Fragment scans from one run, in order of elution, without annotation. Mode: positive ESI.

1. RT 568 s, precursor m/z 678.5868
{95.0832, 18}
{96.9180, 20}
{108.0864, 22}
{129.0593, 18}
{184.8932, 23}
{195.1310, 17}
{216.9207, 15}
{227.2025, 31}
{255.2320, 93}
{255.2887, 16}
{256.2383, 50}
{269.2436, 18}
{270.8705, 16}
{275.1801, 18}
{294.9327, 16}
{299.2501, 16}
{311.2916, 16}
{342.8689, 18}
{361.7835, 16}
{371.3518, 18}
{392.2439, 16}
{417.3305, 17}
{493.3576, 20}
{562.4502, 18}
{642.4474, 17}
{662.5660, 18}
{676.6172, 25}
{678.5856, 100}

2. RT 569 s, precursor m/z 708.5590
{85.1051, 11}
{115.0741, 11}
{157.1241, 10}
{206.9513, 14}
{213.9823, 12}
{227.2008, 100}
{228.2009, 14}
{229.1454, 13}
{232.9042, 13}
{259.0824, 10}
{265.1427, 13}
{269.2477, 14}
{283.2617, 14}
{300.8996, 10}
{311.2963, 15}
{344.7688, 13}
{360.8237, 11}
{383.7975, 10}
{495.2581, 10}
{503.9807, 10}
{607.6161, 10}
{640.4334, 10}
{641.9436, 10}
{654.0887, 12}
{673.3863, 13}
{705.6556, 10}
{706.6101, 17}
{708.5650, 58}

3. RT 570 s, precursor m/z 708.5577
{115.0735, 25}
{124.0855, 27}
{184.8882, 44}
{209.1910, 19}
{219.1546, 23}
{227.1987, 100}
{237.2628, 23}
{255.2250, 20}
{261.1409, 23}
{269.2415, 21}
{271.2306, 26}
{283.2639, 59}
{284.8065, 31}
{295.2743, 21}
{300.9307, 22}
{326.8329, 19}
{369.7874, 19}
{439.3528, 24}
{447.7892, 20}
{506.6755, 23}
{621.4392, 23}
{640.4437, 26}
{657.6935, 24}
{660.5618, 21}
{705.4754, 33}
{705.5757, 21}
{706.6176, 54}
{708.5608, 74}

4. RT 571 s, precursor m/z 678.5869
{120.9917, 48}
{125.1287, 50}
{127.1470, 44}
{142.9301, 48}
{183.2143, 45}
{184.8891, 74}
{185.1541, 45}
{199.1731, 45}
{208.0542, 51}
{227.1999, 90}
{255.2328, 100}
{269.2425, 45}
{281.9157, 44}
{291.2203, 54}
{304.8407, 47}
{308.9027, 62}
{316.9647, 50}
{342.7680, 49}
{344.7866, 50}
{346.7952, 45}
{372.1766, 48}
{469.3245, 49}
{496.8087, 45}
{675.4785, 55}
{675.5456, 61}
{676.3777, 46}
{676.7087, 44}
{678.5879, 67}

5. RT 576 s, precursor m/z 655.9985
{115.1142, 71}
{173.1552, 93}
{189.1463, 87}
{226.9465, 71}
{231.1935, 68}
{233.0744, 93}
{233.1685, 87}
{251.1292, 68}
{256.2300, 84}
{269.7171, 67}
{279.2018, 69}
{298.7383, 75}
{298.7692, 83}
{307.0868, 77}
{323.2492, 72}
{350.8122, 71}
{352.7921, 72}
{371.2757, 67}
{385.2949, 76}
{404.7285, 72}
{405.3259, 100}
{421.7898, 65}
{464.8388, 79}
{477.8901, 65}
{488.8754, 65}
{509.7279, 72}
{654.4405, 69}
{654.4940, 81}

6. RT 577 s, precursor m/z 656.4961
{99.0413, 41}
{99.0908, 51}
{103.0417, 49}
{115.1126, 100}
{116.1193, 41}
{117.0915, 46}
{133.0900, 91}
{173.1536, 76}
{174.1585, 48}
{175.1358, 51}
{185.1404, 41}
{203.1087, 47}
{233.1754, 77}
{247.9824, 58}
{269.7173, 46}
{270.7071, 52}
{281.3082, 51}
{283.2621, 45}
{297.2727, 44}
{301.2171, 46}
{352.9039, 47}
{356.7872, 56}
{407.3079, 48}
{430.7327, 53}
{441.3303, 43}
{462.8049, 44}
{532.8835, 53}
{654.4655, 65}

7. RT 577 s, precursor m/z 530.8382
{90.9763, 38}
{141.0089, 44}
{183.2114, 52}
{186.8837, 30}
{191.0648, 50}
{199.1729, 36}
{218.9193, 39}
{226.9490, 100}
{227.9584, 35}
{231.2689, 29}
{242.9214, 35}
{246.8317, 42}
{259.1370, 26}
{262.8044, 27}
{270.8477, 46}
{283.2286, 32}
{284.8093, 29}
{296.8716, 39}
{336.9224, 30}
{347.8729, 29}
{362.9315, 29}
{378.7515, 29}
{392.9295, 32}
{398.8150, 30}
{414.8126, 24}
{415.1852, 24}
{461.0616, 38}
{465.2072, 29}

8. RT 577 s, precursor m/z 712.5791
{82.9457, 17}
{89.0657, 24}
{98.9167, 18}
{200.8710, 24}
{203.0266, 21}
{215.1123, 20}
{216.9195, 20}
{218.8929, 16}
{233.0773, 17}
{244.2307, 18}
{284.8200, 17}
{312.7068, 17}
{338.8628, 22}
{341.2383, 20}
{354.8185, 16}
{448.7364, 24}
{455.3298, 25}
{506.9442, 18}
{520.7285, 20}
{533.3196, 21}
{541.7911, 18}
{574.4847, 17}
{642.4730, 18}
{669.5233, 16}
{692.6352, 19}
{709.5629, 28}
{710.7709, 18}
{712.5739, 100}

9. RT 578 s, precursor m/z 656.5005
{80.9480, 46}
{99.0866, 65}
{115.1123, 100}
{117.0894, 52}
{160.1385, 56}
{173.1539, 87}
{216.9175, 71}
{231.1947, 60}
{231.9794, 45}
{232.1948, 53}
{233.1830, 79}
{261.7126, 60}
{269.7196, 49}
{269.8241, 59}
{283.2629, 50}
{284.8161, 46}
{298.7375, 56}
{299.2875, 54}
{308.8128, 50}
{320.8652, 50}
{349.2562, 45}
{352.8969, 52}
{363.1758, 55}
{395.8304, 47}
{411.2968, 59}
{519.3929, 53}
{638.6328, 59}
{654.4521, 86}

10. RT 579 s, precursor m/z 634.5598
{82.9439, 27}
{145.1151, 21}
{158.9760, 18}
{164.9184, 18}
{175.1330, 21}
{184.8914, 17}
{226.9628, 39}
{227.1999, 21}
{228.2121, 22}
{229.9706, 21}
{248.8626, 19}
{255.2330, 55}
{256.2361, 24}
{281.2480, 20}
{287.1024, 19}
{295.2537, 24}
{301.0582, 19}
{317.8779, 18}
{346.7826, 21}
{367.0927, 18}
{418.7001, 18}
{483.3633, 27}
{486.9714, 20}
{490.3156, 18}
{507.4184, 21}
{564.7108, 20}
{617.5460, 19}
{634.5614, 100}

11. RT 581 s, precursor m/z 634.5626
{83.0853, 12}
{137.1223, 14}
{158.9665, 12}
{164.9187, 10}
{218.9255, 11}
{226.9483, 11}
{228.8810, 15}
{232.8864, 9}
{241.2206, 10}
{252.8650, 11}
{255.2342, 100}
{256.2364, 28}
{257.2399, 13}
{269.2440, 10}
{281.2531, 11}
{283.2549, 9}
{352.9043, 14}
{371.8238, 11}
{400.7950, 10}
{426.8349, 11}
{428.7633, 10}
{438.8661, 10}
{457.3645, 10}
{500.8490, 9}
{564.4992, 15}
{576.4930, 9}
{618.5494, 11}
{634.5627, 52}

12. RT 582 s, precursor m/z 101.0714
{101.0693, 100}

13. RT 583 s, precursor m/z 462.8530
{88.9814, 45}
{89.0602, 38}
{90.9784, 45}
{114.8889, 43}
{158.9658, 100}
{177.1095, 35}
{180.9691, 36}
{183.0637, 43}
{183.2090, 34}
{184.8820, 45}
{190.9140, 33}
{191.0734, 45}
{217.0823, 42}
{226.9533, 71}
{235.9118, 35}
{250.8618, 29}
{252.8746, 33}
{283.8718, 30}
{289.1716, 38}
{294.9300, 31}
{295.0938, 35}
{324.8850, 32}
{347.8289, 31}
{392.7647, 49}
{398.7045, 41}
{405.1689, 26}
{445.3841, 49}
{449.3879, 36}

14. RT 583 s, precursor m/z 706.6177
{115.0807, 41}
{121.1011, 40}
{185.1542, 44}
{203.1232, 43}
{216.9300, 55}
{219.1197, 44}
{226.9472, 53}
{243.9391, 44}
{247.0945, 48}
{255.2388, 70}
{269.2530, 73}
{281.1719, 37}
{281.2541, 43}
{282.2563, 46}
{283.2643, 56}
{284.2646, 43}
{310.2829, 38}
{352.7999, 36}
{447.3442, 40}
{489.6962, 37}
{555.6829, 40}
{574.4808, 36}
{590.4813, 37}
{627.8646, 51}
{636.8729, 38}
{703.9727, 43}
{704.5894, 100}
{706.6220, 63}

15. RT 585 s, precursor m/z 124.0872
{123.0668, 5}
{123.0924, 20}
{123.9572, 6}
{124.0369, 8}
{124.0868, 100}
{124.1233, 1}

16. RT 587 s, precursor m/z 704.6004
{111.0831, 18}
{113.1312, 18}
{115.0742, 14}
{173.1447, 14}
{219.2121, 22}
{221.1398, 14}
{226.9570, 16}
{229.9919, 16}
{233.1744, 15}
{267.2302, 21}
{269.2378, 33}
{281.2470, 92}
{281.2854, 14}
{282.2518, 24}
{284.2868, 15}
{284.8469, 16}
{307.2609, 31}
{311.2918, 14}
{323.2562, 15}
{330.2743, 16}
{341.1869, 14}
{410.8462, 15}
{446.9905, 19}
{470.6599, 15}
{506.3401, 19}
{567.7292, 14}
{685.4987, 14}
{704.6043, 100}

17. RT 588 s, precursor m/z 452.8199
{90.9764, 89}
{158.9662, 36}
{178.1134, 56}
{182.8995, 44}
{183.1065, 44}
{216.9240, 100}
{218.9194, 38}
{226.9537, 31}
{244.8494, 34}
{249.9209, 54}
{284.8201, 34}
{285.2766, 28}
{286.8434, 29}
{307.8188, 42}
{314.9291, 34}
{316.8477, 33}
{317.9633, 55}
{346.2213, 30}
{388.8461, 33}
{405.4006, 33}
{406.3578, 34}
{407.3538, 61}
{423.9727, 33}
{450.3561, 32}

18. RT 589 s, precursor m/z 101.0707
{100.9497, 29}
{101.0720, 100}

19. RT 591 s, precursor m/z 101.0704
{89.3454, 34}
{101.0690, 100}

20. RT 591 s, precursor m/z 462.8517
{80.9464, 21}
{82.9892, 13}
{85.1033, 20}
{89.0619, 27}
{90.9751, 35}
{99.1244, 18}
{113.1290, 16}
{120.9893, 17}
{121.0724, 4}
{158.9624, 27}
{182.8913, 22}
{184.8943, 10}
{200.9541, 13}
{226.9501, 100}
{227.9542, 28}
{228.9590, 17}
{240.1316, 16}
{261.1281, 16}
{261.9157, 11}
{284.8167, 17}
{321.2043, 18}
{327.9697, 17}
{354.8185, 14}
{374.8194, 16}
{387.1035, 16}
{392.7776, 16}
{418.7167, 18}
{449.3472, 19}

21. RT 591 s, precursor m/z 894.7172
{90.9782, 28}
{95.0833, 32}
{133.0897, 34}
{158.9736, 36}
{159.9678, 26}
{177.1092, 28}
{183.2114, 31}
{200.8879, 30}
{216.9296, 30}
{226.9493, 85}
{281.2447, 47}
{283.2648, 31}
{291.0673, 30}
{306.8811, 26}
{353.9055, 29}
{405.7247, 26}
{415.8133, 37}
{420.8959, 26}
{437.2969, 31}
{444.8662, 28}
{557.8538, 26}
{621.0629, 28}
{659.7346, 32}
{692.7241, 34}
{707.4835, 26}
{775.5435, 27}
{892.0819, 28}
{894.7297, 100}

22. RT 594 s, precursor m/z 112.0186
{97.5121, 41}
{100.0112, 19}
{106.0132, 27}
{108.5173, 100}
{109.5168, 65}
{110.4743, 15}

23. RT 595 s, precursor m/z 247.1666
{80.9462, 22}
{107.0635, 24}
{124.0859, 100}
{125.0882, 17}
{143.9701, 21}
{148.0899, 43}
{165.1148, 22}
{189.1101, 23}
{206.1326, 22}
{211.1272, 29}

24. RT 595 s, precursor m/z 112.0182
{88.0011, 81}
{92.9435, 68}
{94.8757, 9}
{100.0129, 29}
{107.0080, 100}
{109.0203, 96}

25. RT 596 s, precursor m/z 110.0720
{97.0079, 38}
{100.0129, 47}
{110.0681, 100}

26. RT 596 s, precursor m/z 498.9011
{90.9760, 32}
{158.9626, 33}
{173.1550, 14}
{214.1394, 11}
{222.0837, 7}
{226.9532, 100}
{227.0017, 9}
{227.9582, 17}
{228.8385, 7}
{244.8336, 7}
{246.8409, 8}
{250.8801, 8}
{252.8677, 8}
{270.1282, 10}
{294.9375, 16}
{298.8650, 8}
{348.0692, 8}
{349.1122, 7}
{362.9238, 20}
{371.1679, 8}
{386.8412, 8}
{430.9078, 7}
{430.9387, 11}
{433.3770, 10}
{450.3714, 11}
{453.8459, 11}
{480.8404, 7}
{495.8334, 9}

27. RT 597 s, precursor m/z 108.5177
{76.9337, 7}
{86.0061, 7}
{87.9342, 7}
{88.0226, 15}
{89.0019, 7}
{89.9496, 6}
{96.0082, 7}
{97.0062, 6}
{98.0137, 100}
{100.0177, 7}
{100.0330, 6}
{101.9830, 5}
{106.0168, 8}
{107.0173, 14}

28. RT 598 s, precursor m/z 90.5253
{79.0175, 32}
{79.1005, 2}
{87.9976, 2}
{88.0231, 100}
{88.1226, 3}
{88.8819, 3}

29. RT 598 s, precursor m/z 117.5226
{76.0712, 15}
{83.0182, 67}
{95.0290, 54}
{100.0274, 100}
{103.9579, 34}
{107.9108, 12}
{114.9565, 48}
{115.9622, 64}
{115.9887, 53}

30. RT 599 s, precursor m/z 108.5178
{79.0173, 22}
{87.0038, 59}
{88.0050, 16}
{88.0199, 48}
{89.9364, 13}
{90.9630, 14}
{96.0085, 41}
{97.0106, 39}
{97.0263, 36}
{98.0142, 100}
{99.0135, 17}
{100.0320, 18}
{102.0331, 19}
{104.0389, 20}
{106.0150, 22}

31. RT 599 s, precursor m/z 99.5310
{79.0162, 46}
{87.0017, 17}
{88.0031, 19}
{88.0227, 65}
{89.0034, 15}
{89.0243, 29}
{90.0061, 11}
{91.0256, 18}
{96.0121, 16}
{97.0101, 66}
{97.0276, 100}
{98.0070, 44}

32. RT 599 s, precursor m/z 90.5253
{79.0222, 23}
{87.9640, 15}
{88.0013, 18}
{88.0231, 100}

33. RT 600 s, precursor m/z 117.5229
{105.5210, 100}
{106.5192, 38}
{112.6431, 42}
{114.9494, 26}

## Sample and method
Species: Homo sapiens
Acquired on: maXis
Clinical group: healthy
Time: week 0.5
Material: skin swab, Face
Method: C18 positive ESI, maXis Q-TOF
Treatment: personal products before study
Title: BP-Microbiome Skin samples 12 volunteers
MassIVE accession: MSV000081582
